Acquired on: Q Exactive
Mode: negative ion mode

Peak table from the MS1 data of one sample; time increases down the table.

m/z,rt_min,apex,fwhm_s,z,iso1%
287.039,8.33,1.9e5,4,-,-
429.074,8.33,1.8e5,10,-,-
280.049,8.35,1.4e5,15,-,-
279.185,8.35,7.7e4,12,-,-
326.074,8.35,5.7e4,13,-,-
338.074,8.35,4.4e4,6,-,-
507.059,8.35,3.8e4,18,-,-
321.064,8.36,3.1e5,7,-,-
277.937,8.36,2.1e5,7,-,-
345.069,8.38,6.5e4,15,-,-
344.085,8.38,4.4e4,15,-,-
295.031,8.38,4.1e4,9,-,-
309.024,8.38,2.3e5,12,-,-
361.959,8.38,1.8e5,16,-,-
293.177,8.38,1.6e5,4,-,-
228.999,8.38,1.4e5,6,-,-
278.071,8.40,1.0e5,7,-,-
493.125,8.40,4.6e4,19,-,-
493.063,8.40,3.9e4,13,-,-
112.986,8.41,2.6e5,12,-,-
318.084,8.41,1.2e5,4,-,-
192.989,8.43,4.7e5,10,-,-
278.928,8.43,4.2e5,4,-,-
419.068,8.43,1.7e5,4,-,-
279.102,8.43,1.5e5,6,-,-
302.026,8.43,1.3e5,4,-,-
352.070,8.45,4.4e5,5,-,-
249.026,8.45,3.5e5,15,-,-
297.047,8.45,1.9e5,10,-,-
311.062,8.45,1.7e5,9,-,-
381.049,8.45,1.7e5,4,-,-
331.029,8.45,1.5e5,7,-,-
451.070,8.45,1.2e5,9,-,-
351.074,8.45,1.1e5,6,-,-
379.070,8.45,5.5e4,4,-,-
381.086,8.45,5.0e4,4,-,-
303.034,8.46,4.7e5,4,1,29
72.993,8.46,3.2e5,9,-,-
279.173,8.46,3.1e5,9,-,-
423.040,8.46,2.0e5,4,-,-
